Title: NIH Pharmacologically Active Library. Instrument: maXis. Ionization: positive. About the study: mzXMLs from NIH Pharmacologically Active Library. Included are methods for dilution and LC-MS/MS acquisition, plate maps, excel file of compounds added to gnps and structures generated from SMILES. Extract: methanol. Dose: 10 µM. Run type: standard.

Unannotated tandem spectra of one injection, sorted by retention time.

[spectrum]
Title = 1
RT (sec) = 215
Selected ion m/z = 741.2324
{162.170, 8}
{202.080, 9}
{371.933, 9}
{402.073, 47}
{404.074, 37}
{405.070, 11}
{419.978, 9}
{420.086, 100}
{421.086, 11}
{422.082, 30}

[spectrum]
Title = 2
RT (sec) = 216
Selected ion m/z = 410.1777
{95.032, 4}
{123.025, 100}
{124.028, 11}
{165.072, 82}
{166.077, 7}
{392.165, 5}
{410.177, 4}

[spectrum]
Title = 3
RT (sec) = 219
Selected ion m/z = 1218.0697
{156.949, 13}
{239.093, 14}
{296.675, 12}
{297.054, 100}
{298.055, 21}
{299.050, 71}
{301.053, 11}
{314.080, 13}
{943.999, 13}
{944.953, 17}

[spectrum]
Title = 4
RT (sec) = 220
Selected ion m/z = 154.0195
{73.034, 45}
{91.083, 48}
{107.139, 50}
{118.065, 76}
{119.074, 100}
{120.082, 68}
{130.065, 79}
{144.082, 72}
{145.089, 84}
{147.105, 56}

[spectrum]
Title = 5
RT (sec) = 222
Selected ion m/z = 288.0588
{99.904, 35}
{106.069, 56}
{131.070, 41}
{144.085, 41}
{171.040, 44}
{171.063, 36}
{187.019, 37}
{194.071, 55}
{218.049, 35}
{248.044, 100}

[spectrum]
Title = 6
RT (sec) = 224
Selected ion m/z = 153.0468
{106.066, 54}
{107.072, 23}
{117.059, 100}
{118.066, 46}
{119.074, 57}
{120.082, 25}
{130.065, 23}
{132.080, 30}
{144.081, 86}
{145.086, 49}

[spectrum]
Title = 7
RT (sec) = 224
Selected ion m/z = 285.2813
{130.067, 42}
{131.076, 49}
{132.081, 51}
{134.058, 41}
{143.070, 27}
{156.097, 28}
{176.077, 27}
{194.070, 94}
{242.054, 29}
{246.045, 100}

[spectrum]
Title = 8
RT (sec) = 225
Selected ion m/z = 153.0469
{95.069, 30}
{104.054, 31}
{106.066, 56}
{117.058, 74}
{119.077, 45}
{130.066, 30}
{132.082, 29}
{134.082, 28}
{144.079, 100}
{145.075, 41}

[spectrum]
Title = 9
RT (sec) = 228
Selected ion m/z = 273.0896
{102.902, 45}
{117.054, 53}
{118.078, 37}
{136.980, 50}
{145.079, 100}
{168.060, 44}
{170.058, 39}
{185.118, 51}
{228.089, 45}
{248.065, 36}

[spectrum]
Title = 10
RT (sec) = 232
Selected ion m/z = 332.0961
{116.105, 54}
{118.072, 53}
{132.085, 73}
{158.095, 52}
{159.090, 63}
{181.068, 76}
{194.071, 92}
{232.051, 62}
{246.045, 85}
{288.057, 100}

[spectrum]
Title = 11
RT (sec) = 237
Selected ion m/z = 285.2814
{132.082, 23}
{146.098, 16}
{147.091, 19}
{168.058, 100}
{170.056, 30}
{182.073, 16}
{194.075, 14}
{196.074, 25}
{197.087, 15}
{226.063, 18}

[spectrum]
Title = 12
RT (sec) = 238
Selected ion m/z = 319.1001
{146.096, 54}
{179.042, 28}
{193.064, 27}
{196.052, 80}
{197.059, 47}
{223.093, 29}
{228.146, 27}
{259.075, 34}
{260.062, 100}
{262.058, 64}

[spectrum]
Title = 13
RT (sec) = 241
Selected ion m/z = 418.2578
{135.065, 39}
{143.931, 31}
{155.054, 100}
{156.053, 33}
{219.049, 35}
{226.125, 41}
{234.052, 32}
{248.185, 40}
{256.974, 32}
{330.986, 32}

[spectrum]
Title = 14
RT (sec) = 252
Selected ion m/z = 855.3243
{132.989, 8}
{165.072, 62}
{245.797, 9}
{338.271, 7}
{391.294, 8}
{392.162, 11}
{410.173, 100}
{411.179, 25}
{412.185, 10}
{678.706, 7}

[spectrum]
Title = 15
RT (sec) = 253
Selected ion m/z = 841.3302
{180.079, 19}
{246.109, 17}
{254.177, 13}
{338.897, 13}
{365.056, 14}
{432.153, 100}
{433.155, 27}
{616.082, 15}
{628.798, 13}
{692.437, 13}

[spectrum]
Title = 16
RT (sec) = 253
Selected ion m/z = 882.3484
{118.901, 23}
{162.006, 23}
{165.069, 72}
{166.080, 27}
{272.010, 29}
{410.172, 100}
{411.169, 62}
{432.156, 33}
{494.158, 36}
{693.396, 24}

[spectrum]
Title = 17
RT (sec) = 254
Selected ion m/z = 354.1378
{117.068, 12}
{133.069, 15}
{148.036, 16}
{157.046, 14}
{172.041, 13}
{188.071, 100}
{189.064, 16}
{206.077, 12}
{228.896, 15}
{265.070, 17}

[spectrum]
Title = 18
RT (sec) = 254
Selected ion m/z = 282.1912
{104.012, 53}
{107.089, 43}
{147.023, 47}
{168.055, 45}
{168.086, 43}
{178.066, 45}
{184.110, 100}
{201.023, 48}
{209.013, 57}
{226.158, 54}

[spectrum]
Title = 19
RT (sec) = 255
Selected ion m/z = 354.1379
{78.073, 17}
{102.104, 16}
{130.024, 17}
{144.046, 14}
{148.077, 15}
{188.071, 100}
{189.076, 25}
{206.080, 26}
{207.087, 27}
{212.071, 16}

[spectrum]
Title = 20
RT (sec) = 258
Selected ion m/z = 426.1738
{95.032, 10}
{110.864, 12}
{115.056, 10}
{123.026, 94}
{165.072, 100}
{166.075, 30}
{203.179, 11}
{278.067, 11}
{309.242, 10}
{335.976, 11}

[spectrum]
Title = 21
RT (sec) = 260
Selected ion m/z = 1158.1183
{237.111, 100}
{237.143, 39}
{238.120, 35}
{241.061, 31}
{335.097, 34}
{695.735, 30}
{696.669, 35}
{724.902, 29}
{780.751, 33}
{844.788, 28}

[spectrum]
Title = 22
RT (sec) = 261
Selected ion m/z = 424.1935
{110.097, 18}
{122.925, 19}
{123.023, 76}
{124.030, 18}
{151.057, 28}
{179.087, 100}
{182.064, 36}
{201.924, 22}
{268.209, 19}
{323.182, 18}

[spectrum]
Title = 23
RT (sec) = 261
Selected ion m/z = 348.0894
{147.090, 38}
{168.056, 100}
{170.059, 95}
{184.135, 39}
{186.115, 39}
{198.081, 38}
{211.947, 38}
{225.058, 68}
{259.070, 41}
{288.045, 48}

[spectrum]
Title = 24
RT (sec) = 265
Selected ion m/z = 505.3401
{169.070, 6}
{230.052, 5}
{242.054, 5}
{252.090, 6}
{269.061, 6}
{333.216, 5}
{338.062, 5}
{359.944, 7}
{432.870, 5}
{505.334, 100}

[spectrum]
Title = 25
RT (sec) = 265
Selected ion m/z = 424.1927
{121.875, 50}
{123.022, 41}
{148.077, 41}
{165.066, 100}
{186.055, 41}
{187.069, 47}
{207.113, 50}
{241.037, 44}
{245.145, 42}
{277.006, 49}

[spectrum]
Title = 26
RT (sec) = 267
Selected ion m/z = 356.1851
{95.035, 22}
{112.114, 17}
{117.111, 20}
{121.107, 21}
{123.024, 90}
{164.143, 15}
{165.072, 100}
{166.070, 28}
{195.113, 15}
{240.108, 16}

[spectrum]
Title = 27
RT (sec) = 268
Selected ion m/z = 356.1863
{122.989, 13}
{123.023, 95}
{124.026, 14}
{165.072, 100}
{194.102, 16}
{206.100, 15}
{234.058, 16}
{237.089, 14}
{252.065, 16}
{277.128, 15}

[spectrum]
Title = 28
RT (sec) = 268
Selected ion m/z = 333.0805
{142.124, 36}
{158.932, 48}
{163.875, 33}
{168.059, 100}
{169.052, 29}
{193.100, 62}
{195.079, 30}
{212.921, 29}
{230.044, 30}
{246.040, 46}

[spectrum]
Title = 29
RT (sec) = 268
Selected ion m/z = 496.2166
{123.025, 54}
{165.070, 100}
{166.075, 37}
{167.055, 12}
{185.065, 12}
{202.116, 15}
{209.091, 12}
{314.135, 17}
{324.242, 12}
{332.150, 29}

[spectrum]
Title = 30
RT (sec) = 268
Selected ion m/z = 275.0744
{79.085, 15}
{124.946, 16}
{129.161, 18}
{152.943, 14}
{163.088, 47}
{168.058, 100}
{169.059, 31}
{170.052, 60}
{194.072, 16}
{212.075, 14}

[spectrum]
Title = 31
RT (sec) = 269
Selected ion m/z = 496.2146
{114.045, 6}
{123.024, 58}
{124.027, 9}
{165.072, 100}
{165.101, 10}
{166.074, 16}
{253.078, 6}
{292.106, 6}
{314.133, 13}
{332.146, 19}

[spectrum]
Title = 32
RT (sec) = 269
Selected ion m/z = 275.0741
{118.066, 21}
{129.021, 16}
{146.059, 15}
{163.092, 27}
{167.096, 13}
{168.057, 100}
{169.058, 13}
{181.083, 14}
{195.886, 14}
{202.048, 14}

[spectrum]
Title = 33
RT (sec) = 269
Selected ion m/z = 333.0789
{136.859, 19}
{168.059, 100}
{170.056, 50}
{172.930, 18}
{176.066, 30}
{181.065, 19}
{194.073, 18}
{225.051, 27}
{259.087, 17}
{291.151, 17}

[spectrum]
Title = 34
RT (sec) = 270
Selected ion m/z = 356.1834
{123.026, 100}
{164.947, 29}
{165.073, 44}
{181.088, 30}
{221.222, 25}
{227.102, 34}
{235.092, 22}
{237.079, 26}
{255.145, 26}
{306.093, 32}

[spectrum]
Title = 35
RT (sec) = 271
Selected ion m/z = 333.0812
{63.007, 19}
{130.070, 20}
{132.077, 15}
{143.092, 15}
{147.096, 15}
{166.084, 16}
{168.059, 100}
{169.057, 15}
{172.117, 15}
{245.105, 21}

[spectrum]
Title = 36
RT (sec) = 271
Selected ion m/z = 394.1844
{95.034, 21}
{96.117, 19}
{105.939, 21}
{123.024, 70}
{165.070, 100}
{181.069, 19}
{219.179, 28}
{295.196, 19}
{307.142, 18}
{325.864, 19}

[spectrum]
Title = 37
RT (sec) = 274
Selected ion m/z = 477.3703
{93.979, 13}
{136.178, 12}
{153.014, 12}
{174.896, 13}
{194.080, 11}
{250.178, 100}
{251.179, 22}
{287.107, 11}
{369.270, 11}
{413.004, 13}

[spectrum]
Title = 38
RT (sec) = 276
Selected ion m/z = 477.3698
{145.185, 13}
{206.998, 12}
{213.820, 12}
{250.179, 100}
{251.117, 19}
{251.180, 27}
{252.172, 19}
{266.065, 12}
{285.097, 13}
{441.158, 13}

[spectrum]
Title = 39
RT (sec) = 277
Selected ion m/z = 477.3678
{142.013, 18}
{144.086, 16}
{219.801, 15}
{250.177, 100}
{251.121, 15}
{251.173, 24}
{269.923, 15}
{342.063, 16}
{350.880, 15}
{426.776, 17}

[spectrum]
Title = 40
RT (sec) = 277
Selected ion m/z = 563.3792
{99.045, 25}
{231.114, 25}
{254.917, 31}
{295.918, 22}
{311.220, 22}
{354.367, 21}
{424.817, 20}
{428.089, 22}
{429.271, 21}
{563.375, 100}

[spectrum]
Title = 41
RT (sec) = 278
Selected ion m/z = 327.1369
{109.045, 100}
{123.023, 20}
{164.045, 21}
{167.067, 33}
{200.079, 12}
{238.105, 31}
{240.099, 49}
{241.104, 17}
{258.111, 71}
{259.116, 21}

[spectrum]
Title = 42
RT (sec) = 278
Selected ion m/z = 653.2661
{103.056, 7}
{123.025, 9}
{167.066, 15}
{238.106, 33}
{240.100, 24}
{258.109, 100}
{259.113, 11}
{380.119, 9}
{408.153, 13}
{409.161, 8}

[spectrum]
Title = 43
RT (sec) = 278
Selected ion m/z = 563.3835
{254.142, 72}
{296.099, 100}
{302.050, 75}
{310.321, 75}
{331.203, 72}
{411.146, 90}
{413.449, 93}
{450.893, 75}
{547.912, 78}
{550.309, 78}

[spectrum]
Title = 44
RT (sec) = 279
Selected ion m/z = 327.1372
{109.046, 100}
{151.037, 38}
{159.042, 43}
{167.071, 39}
{179.067, 47}
{199.075, 39}
{233.110, 31}
{238.102, 51}
{240.100, 74}
{258.109, 86}

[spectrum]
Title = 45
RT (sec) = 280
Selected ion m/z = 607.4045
{185.057, 63}
{241.931, 63}
{249.103, 71}
{267.128, 59}
{297.100, 80}
{320.063, 100}
{342.855, 73}
{370.124, 74}
{496.271, 66}
{505.143, 80}

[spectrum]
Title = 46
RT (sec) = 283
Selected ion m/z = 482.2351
{123.023, 35}
{152.024, 20}
{156.946, 18}
{165.071, 100}
{168.101, 17}
{188.927, 20}
{216.064, 17}
{244.025, 20}
{398.055, 23}
{465.157, 18}

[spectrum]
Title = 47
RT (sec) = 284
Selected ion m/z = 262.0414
{100.867, 31}
{106.065, 41}
{107.066, 26}
{118.069, 28}
{128.946, 30}
{130.006, 30}
{144.077, 28}
{150.055, 100}
{151.061, 47}
{199.035, 27}

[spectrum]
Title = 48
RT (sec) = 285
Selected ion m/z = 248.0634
{84.972, 6}
{106.067, 22}
{118.065, 6}
{136.076, 100}
{137.081, 17}
{138.086, 6}
{185.064, 12}
{222.144, 7}
{230.056, 8}
{232.108, 7}

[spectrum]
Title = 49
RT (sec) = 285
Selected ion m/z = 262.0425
{80.055, 11}
{106.067, 15}
{120.079, 17}
{133.087, 12}
{150.057, 100}
{164.068, 16}
{167.047, 20}
{168.057, 19}
{199.039, 15}
{244.022, 23}

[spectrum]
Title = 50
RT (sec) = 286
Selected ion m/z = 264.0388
{106.067, 33}
{109.892, 20}
{120.046, 18}
{150.053, 100}
{151.056, 18}
{152.058, 39}
{156.057, 22}
{168.057, 21}
{244.032, 24}
{246.020, 25}

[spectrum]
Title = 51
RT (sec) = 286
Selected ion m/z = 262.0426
{106.068, 25}
{118.069, 15}
{120.081, 23}
{146.100, 20}
{150.057, 100}
{155.037, 15}
{167.053, 42}
{182.032, 18}
{200.048, 16}
{244.032, 20}

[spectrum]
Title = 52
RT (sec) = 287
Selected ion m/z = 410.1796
{112.034, 29}
{132.943, 29}
{153.022, 29}
{165.070, 100}
{166.071, 30}
{169.101, 31}
{188.110, 38}
{204.125, 34}
{238.098, 29}
{241.068, 32}

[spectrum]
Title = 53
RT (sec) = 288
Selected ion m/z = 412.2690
{121.101, 18}
{123.024, 59}
{124.031, 31}
{147.115, 16}
{165.072, 100}
{166.074, 16}
{167.050, 18}
{228.129, 18}
{256.910, 18}
{367.243, 16}

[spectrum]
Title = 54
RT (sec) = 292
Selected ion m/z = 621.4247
{281.125, 6}
{282.823, 5}
{355.214, 5}
{442.752, 5}
{491.168, 6}
{494.101, 6}
{531.108, 5}
{552.140, 5}
{597.039, 8}
{621.422, 100}

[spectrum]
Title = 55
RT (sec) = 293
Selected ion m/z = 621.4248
{107.974, 96}
{132.077, 69}
{273.170, 70}
{393.308, 78}
{429.288, 90}
{430.154, 100}
{445.029, 76}
{471.147, 87}
{500.478, 81}
{504.252, 72}

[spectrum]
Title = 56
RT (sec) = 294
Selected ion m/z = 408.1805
{105.031, 27}
{123.023, 83}
{132.045, 40}
{165.071, 34}
{183.061, 28}
{192.103, 82}
{193.107, 28}
{206.111, 30}
{370.878, 27}
{408.182, 100}

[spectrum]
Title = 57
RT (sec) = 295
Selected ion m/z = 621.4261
{248.052, 2}
{294.212, 2}
{323.214, 2}
{364.862, 2}
{430.951, 2}
{503.502, 2}
{563.395, 3}
{574.330, 3}
{614.199, 3}
{621.418, 100}

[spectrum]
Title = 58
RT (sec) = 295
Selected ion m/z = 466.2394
{123.024, 100}
{165.071, 83}
{166.069, 52}
{167.081, 33}
{194.099, 33}
{224.044, 37}
{265.170, 36}
{379.967, 33}
{417.485, 33}
{450.280, 35}

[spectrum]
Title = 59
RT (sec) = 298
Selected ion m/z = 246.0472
{106.066, 100}
{107.067, 16}
{118.069, 15}
{131.073, 15}
{134.061, 78}
{135.069, 27}
{148.081, 30}
{168.056, 23}
{182.074, 23}
{197.060, 28}

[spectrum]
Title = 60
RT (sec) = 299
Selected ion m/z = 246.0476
{106.065, 35}
{119.074, 18}
{120.084, 19}
{131.077, 18}
{134.061, 100}
{134.098, 16}
{135.063, 23}
{156.056, 17}
{162.091, 22}
{246.048, 17}

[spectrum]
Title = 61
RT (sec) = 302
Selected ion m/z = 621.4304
{184.046, 48}
{298.085, 51}
{308.934, 46}
{341.272, 46}
{431.509, 49}
{433.044, 44}
{437.196, 49}
{443.209, 54}
{536.220, 63}
{619.402, 100}

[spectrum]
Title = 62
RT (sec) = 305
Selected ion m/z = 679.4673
{129.895, 12}
{195.102, 17}
{210.053, 12}
{244.884, 12}
{274.897, 15}
{285.000, 12}
{285.117, 14}
{410.964, 12}
{548.434, 17}
{679.467, 100}

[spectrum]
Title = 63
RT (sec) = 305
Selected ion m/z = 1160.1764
{202.807, 27}
{239.161, 100}
{240.169, 32}
{241.170, 28}
{254.075, 25}
{337.115, 27}
{761.997, 43}
{789.625, 26}
{848.687, 29}
{854.564, 27}

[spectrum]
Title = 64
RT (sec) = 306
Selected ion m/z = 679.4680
{171.879, 5}
{227.036, 6}
{332.015, 6}
{382.466, 6}
{492.395, 6}
{503.842, 5}
{572.286, 6}
{573.067, 6}
{577.263, 6}
{679.459, 100}

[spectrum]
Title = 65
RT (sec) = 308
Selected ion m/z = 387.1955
{63.056, 46}
{129.102, 50}
{145.098, 42}
{155.923, 46}
{168.060, 54}
{175.019, 100}
{275.061, 50}
{289.103, 46}
{319.148, 42}
{332.135, 46}

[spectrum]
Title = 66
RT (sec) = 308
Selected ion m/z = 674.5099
{226.062, 70}
{256.926, 64}
{269.332, 65}
{426.151, 62}
{459.884, 100}
{471.247, 88}
{483.952, 64}
{505.241, 88}
{511.721, 68}
{545.766, 68}

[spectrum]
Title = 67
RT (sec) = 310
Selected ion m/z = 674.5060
{101.095, 55}
{166.831, 57}
{211.038, 58}
{217.919, 60}
{275.901, 58}
{286.989, 56}
{372.413, 60}
{373.878, 70}
{437.193, 100}
{438.191, 62}

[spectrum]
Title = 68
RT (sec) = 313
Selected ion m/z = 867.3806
{351.805, 8}
{356.911, 7}
{437.198, 8}
{438.190, 8}
{438.845, 7}
{452.018, 9}
{453.168, 100}
{454.172, 38}
{455.162, 15}
{620.343, 8}

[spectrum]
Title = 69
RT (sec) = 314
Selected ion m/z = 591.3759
{161.098, 19}
{170.091, 19}
{244.028, 20}
{282.915, 17}
{295.784, 17}
{313.203, 20}
{334.133, 20}
{437.195, 39}
{546.372, 22}
{591.371, 100}

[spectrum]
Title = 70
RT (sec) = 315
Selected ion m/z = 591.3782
{119.081, 79}
{165.078, 65}
{184.056, 65}
{246.034, 60}
{365.125, 59}
{385.180, 64}
{398.838, 61}
{430.067, 63}
{545.363, 100}
{580.471, 59}

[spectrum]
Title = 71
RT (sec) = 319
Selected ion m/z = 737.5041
{138.066, 7}
{258.120, 7}
{376.199, 10}
{431.146, 8}
{449.192, 8}
{469.068, 8}
{557.138, 8}
{570.188, 8}
{653.425, 8}
{737.503, 100}

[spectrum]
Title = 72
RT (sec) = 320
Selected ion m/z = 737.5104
{135.008, 9}
{208.131, 10}
{248.896, 7}
{321.075, 8}
{337.115, 7}
{442.895, 7}
{485.863, 7}
{615.198, 7}
{735.973, 9}
{737.503, 100}

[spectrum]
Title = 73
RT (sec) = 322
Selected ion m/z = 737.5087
{104.062, 4}
{139.075, 3}
{164.064, 4}
{226.943, 5}
{437.197, 5}
{450.990, 4}
{484.784, 4}
{648.246, 5}
{719.308, 3}
{737.500, 100}

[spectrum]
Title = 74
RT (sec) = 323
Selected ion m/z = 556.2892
{84.050, 8}
{123.024, 39}
{124.027, 9}
{146.097, 7}
{165.072, 100}
{166.072, 9}
{206.097, 12}
{364.790, 7}
{539.262, 11}
{556.284, 33}

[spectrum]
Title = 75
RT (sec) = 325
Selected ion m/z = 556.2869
{123.028, 54}
{124.022, 22}
{165.071, 100}
{194.092, 22}
{243.077, 24}
{296.894, 26}
{311.002, 22}
{374.213, 39}
{484.552, 22}
{539.274, 28}

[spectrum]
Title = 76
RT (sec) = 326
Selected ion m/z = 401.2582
{122.071, 20}
{130.975, 13}
{133.064, 14}
{148.089, 44}
{149.137, 14}
{165.120, 21}
{248.041, 14}
{340.222, 20}
{355.249, 100}
{356.249, 29}

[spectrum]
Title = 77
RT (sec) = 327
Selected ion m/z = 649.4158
{140.997, 24}
{154.856, 23}
{302.119, 21}
{319.835, 20}
{437.185, 25}
{487.333, 23}
{522.906, 22}
{603.410, 44}
{604.385, 21}
{649.418, 100}

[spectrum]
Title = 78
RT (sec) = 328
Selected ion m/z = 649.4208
{138.098, 72}
{200.067, 64}
{246.025, 65}
{256.084, 66}
{313.005, 65}
{434.797, 65}
{439.900, 68}
{603.409, 100}
{603.475, 76}
{636.261, 74}

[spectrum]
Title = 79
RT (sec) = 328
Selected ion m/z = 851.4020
{230.044, 20}
{328.225, 19}
{364.193, 19}
{437.116, 17}
{437.189, 100}
{438.193, 40}
{600.111, 23}
{623.747, 21}
{656.143, 18}
{807.997, 32}

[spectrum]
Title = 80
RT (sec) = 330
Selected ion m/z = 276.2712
{105.072, 100}
{128.996, 63}
{134.098, 53}
{148.082, 57}
{152.110, 54}
{164.071, 60}
{168.056, 53}
{169.062, 57}
{169.969, 61}
{185.116, 58}

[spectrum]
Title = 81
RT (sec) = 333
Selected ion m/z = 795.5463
{132.084, 71}
{272.115, 100}
{317.096, 65}
{359.144, 82}
{413.250, 89}
{431.306, 69}
{437.187, 80}
{438.791, 67}
{565.336, 71}
{630.766, 64}

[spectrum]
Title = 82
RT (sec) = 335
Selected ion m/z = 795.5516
{101.005, 9}
{276.949, 8}
{288.920, 8}
{392.129, 9}
{545.073, 8}
{565.147, 12}
{588.033, 9}
{619.128, 8}
{768.576, 9}
{795.542, 100}

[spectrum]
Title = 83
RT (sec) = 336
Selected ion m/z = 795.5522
{182.069, 89}
{224.088, 83}
{226.958, 81}
{274.121, 74}
{311.121, 100}
{319.155, 74}
{429.275, 80}
{440.774, 98}
{527.033, 93}
{691.824, 94}

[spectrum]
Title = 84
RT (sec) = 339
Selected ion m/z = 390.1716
{133.056, 20}
{133.086, 21}
{149.033, 26}
{174.090, 100}
{175.093, 21}
{248.918, 22}
{263.110, 22}
{283.265, 21}
{344.722, 22}
{390.166, 35}

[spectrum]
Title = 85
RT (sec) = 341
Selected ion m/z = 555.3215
{117.065, 29}
{194.083, 32}
{208.105, 36}
{224.145, 37}
{233.090, 100}
{289.156, 87}
{291.164, 36}
{307.168, 37}
{379.960, 33}
{458.707, 33}

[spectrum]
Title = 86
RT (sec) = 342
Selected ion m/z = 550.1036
{168.058, 100}
{170.054, 43}
{176.069, 31}
{212.073, 78}
{230.053, 37}
{244.026, 41}
{246.024, 38}
{275.073, 56}
{277.066, 52}
{279.067, 41}

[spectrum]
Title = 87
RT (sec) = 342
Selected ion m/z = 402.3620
{71.032, 33}
{100.023, 21}
{121.972, 21}
{127.033, 89}
{130.029, 32}
{153.046, 22}
{163.064, 25}
{200.899, 20}
{283.263, 100}
{284.262, 24}

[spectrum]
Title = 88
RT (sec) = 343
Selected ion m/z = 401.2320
{99.045, 20}
{121.096, 21}
{124.029, 19}
{127.033, 100}
{128.034, 26}
{167.076, 20}
{254.015, 20}
{283.265, 75}
{284.257, 29}
{285.174, 18}

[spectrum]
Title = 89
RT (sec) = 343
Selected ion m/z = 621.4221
{128.953, 35}
{170.027, 25}
{216.963, 29}
{254.063, 26}
{255.053, 32}
{355.769, 28}
{454.798, 34}
{560.181, 25}
{619.379, 30}
{621.422, 100}

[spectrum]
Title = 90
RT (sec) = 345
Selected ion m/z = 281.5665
{119.074, 61}
{144.089, 23}
{146.099, 23}
{167.068, 28}
{168.059, 100}
{168.894, 27}
{170.052, 26}
{195.074, 25}
{232.062, 25}
{240.941, 25}

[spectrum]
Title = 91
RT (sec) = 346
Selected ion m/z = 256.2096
{111.872, 25}
{156.080, 61}
{157.089, 42}
{164.963, 25}
{170.095, 44}
{171.104, 100}
{172.110, 49}
{172.135, 23}
{184.114, 59}
{256.206, 95}

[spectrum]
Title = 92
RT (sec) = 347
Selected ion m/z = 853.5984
{156.946, 77}
{241.065, 66}
{242.764, 100}
{360.776, 71}
{368.162, 66}
{538.689, 91}
{566.089, 73}
{623.186, 71}
{777.025, 68}
{832.414, 79}

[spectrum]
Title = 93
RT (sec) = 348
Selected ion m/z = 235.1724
{73.065, 22}
{108.047, 20}
{119.083, 21}
{121.066, 21}
{121.970, 21}
{135.084, 25}
{149.064, 20}
{160.906, 24}
{165.073, 20}
{179.105, 100}

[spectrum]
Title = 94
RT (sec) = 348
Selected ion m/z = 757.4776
{107.964, 17}
{183.099, 16}
{226.098, 17}
{229.113, 16}
{274.135, 18}
{407.176, 16}
{415.804, 19}
{589.134, 15}
{660.040, 16}
{757.468, 100}

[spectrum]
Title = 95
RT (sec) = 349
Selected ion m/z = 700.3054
{123.027, 26}
{165.072, 100}
{166.074, 21}
{206.095, 5}
{627.247, 5}
{643.211, 5}
{682.289, 10}
{683.297, 10}
{684.268, 5}
{700.302, 36}

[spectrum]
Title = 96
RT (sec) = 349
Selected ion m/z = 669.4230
{136.927, 8}
{214.130, 8}
{215.091, 8}
{260.081, 9}
{271.159, 8}
{324.020, 9}
{331.161, 11}
{331.221, 9}
{384.793, 10}
{669.419, 100}

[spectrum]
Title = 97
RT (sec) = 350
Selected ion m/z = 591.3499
{267.172, 5}
{268.180, 7}
{304.156, 12}
{307.145, 100}
{308.150, 21}
{308.155, 18}
{313.159, 7}
{325.177, 15}
{326.180, 7}
{342.144, 5}

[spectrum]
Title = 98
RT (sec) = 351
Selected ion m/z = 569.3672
{121.067, 25}
{147.081, 68}
{171.082, 73}
{173.097, 48}
{211.111, 25}
{227.142, 23}
{267.175, 100}
{268.178, 29}
{285.185, 74}
{286.188, 25}

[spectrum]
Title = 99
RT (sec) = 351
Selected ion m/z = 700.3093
{117.941, 17}
{123.025, 100}
{165.072, 75}
{166.076, 16}
{254.018, 18}
{280.162, 20}
{413.268, 18}
{452.102, 17}
{682.277, 25}
{700.300, 69}

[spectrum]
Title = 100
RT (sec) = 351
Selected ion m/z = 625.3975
{111.040, 10}
{210.082, 20}
{219.067, 13}
{259.205, 11}
{341.143, 13}
{375.176, 10}
{391.195, 17}
{400.222, 10}
{404.153, 11}
{625.390, 100}

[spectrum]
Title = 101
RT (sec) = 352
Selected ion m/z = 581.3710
{103.939, 15}
{160.923, 17}
{169.078, 15}
{299.086, 20}
{347.180, 19}
{372.048, 15}
{398.869, 16}
{430.525, 16}
{523.251, 14}
{581.365, 100}

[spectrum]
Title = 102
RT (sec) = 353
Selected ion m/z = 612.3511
{123.025, 76}
{123.049, 23}
{134.843, 21}
{165.071, 100}
{165.097, 20}
{166.073, 54}
{206.098, 19}
{277.175, 20}
{423.345, 20}
{612.349, 48}

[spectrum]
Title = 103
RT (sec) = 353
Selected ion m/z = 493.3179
{134.068, 8}
{200.090, 9}
{243.133, 9}
{247.100, 8}
{250.178, 8}
{285.144, 8}
{334.842, 10}
{386.912, 9}
{491.264, 8}
{493.313, 100}

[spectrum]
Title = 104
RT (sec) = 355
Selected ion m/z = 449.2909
{127.037, 41}
{235.990, 23}
{240.182, 22}
{243.130, 23}
{325.246, 20}
{367.284, 23}
{374.193, 21}
{389.139, 21}
{426.217, 24}
{449.288, 100}

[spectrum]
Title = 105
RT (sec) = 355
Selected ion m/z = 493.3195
{135.000, 88}
{204.978, 96}
{214.857, 96}
{219.090, 98}
{289.201, 100}
{297.059, 86}
{297.186, 84}
{342.096, 84}
{357.144, 96}
{456.463, 88}

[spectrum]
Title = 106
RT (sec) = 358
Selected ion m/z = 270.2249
{156.053, 30}
{156.082, 30}
{168.083, 31}
{171.103, 100}
{172.112, 36}
{180.071, 32}
{184.112, 46}
{197.103, 37}
{199.137, 27}
{270.226, 66}

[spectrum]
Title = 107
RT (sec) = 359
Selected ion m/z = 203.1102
{103.052, 49}
{105.068, 80}
{117.074, 58}
{131.050, 53}
{131.088, 47}
{145.065, 100}
{146.074, 66}
{159.073, 45}
{159.108, 68}
{161.094, 80}

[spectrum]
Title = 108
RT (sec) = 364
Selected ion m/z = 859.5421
{210.070, 26}
{258.907, 33}
{261.975, 24}
{375.176, 27}
{480.830, 27}
{507.135, 30}
{523.321, 23}
{644.092, 23}
{805.955, 24}
{859.536, 100}

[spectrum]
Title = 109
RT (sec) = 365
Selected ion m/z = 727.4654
{165.065, 22}
{194.097, 20}
{208.924, 21}
{345.202, 22}
{357.208, 21}
{359.250, 19}
{371.158, 21}
{604.929, 25}
{678.452, 21}
{727.457, 100}

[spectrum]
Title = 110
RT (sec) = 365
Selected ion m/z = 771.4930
{227.141, 14}
{244.059, 14}
{411.089, 14}
{496.892, 16}
{530.452, 18}
{625.011, 14}
{663.183, 15}
{688.865, 21}
{769.172, 17}
{771.483, 100}

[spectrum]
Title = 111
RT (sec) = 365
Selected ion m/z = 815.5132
{172.820, 28}
{214.111, 31}
{243.118, 25}
{347.169, 24}
{375.195, 24}
{376.241, 23}
{519.150, 23}
{579.929, 24}
{729.384, 32}
{815.513, 100}

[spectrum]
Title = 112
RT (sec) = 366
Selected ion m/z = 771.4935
{155.055, 90}
{246.065, 88}
{261.051, 81}
{288.143, 81}
{292.933, 78}
{315.193, 92}
{323.930, 100}
{331.156, 88}
{478.738, 83}
{611.388, 85}

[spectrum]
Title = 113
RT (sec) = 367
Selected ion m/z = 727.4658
{155.057, 6}
{244.140, 6}
{261.093, 6}
{301.139, 9}
{339.014, 6}
{352.107, 6}
{376.944, 7}
{641.338, 13}
{723.954, 7}
{727.457, 100}

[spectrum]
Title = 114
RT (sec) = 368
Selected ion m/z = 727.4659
{125.095, 61}
{200.101, 100}
{226.958, 72}
{279.063, 60}
{350.883, 65}
{357.882, 61}
{401.369, 78}
{402.866, 68}
{419.256, 65}
{532.200, 72}

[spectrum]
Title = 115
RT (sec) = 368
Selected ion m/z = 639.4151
{107.939, 11}
{121.842, 12}
{210.108, 11}
{233.046, 11}
{358.846, 13}
{361.182, 13}
{553.305, 21}
{554.298, 12}
{625.469, 11}
{639.408, 100}

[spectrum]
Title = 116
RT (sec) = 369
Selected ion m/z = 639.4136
{68.048, 5}
{167.006, 5}
{173.134, 5}
{269.090, 5}
{287.143, 6}
{303.162, 5}
{375.195, 5}
{553.292, 14}
{554.320, 6}
{639.406, 100}

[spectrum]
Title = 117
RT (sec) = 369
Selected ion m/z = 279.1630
{95.913, 7}
{115.073, 8}
{121.034, 18}
{123.031, 8}
{139.010, 8}
{149.023, 100}
{150.027, 13}
{170.978, 7}
{244.137, 7}
{250.138, 7}

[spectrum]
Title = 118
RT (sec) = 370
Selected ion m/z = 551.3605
{111.034, 80}
{136.931, 81}
{142.062, 91}
{171.061, 81}
{194.102, 81}
{214.073, 91}
{311.869, 83}
{357.652, 91}
{415.840, 100}
{464.415, 85}
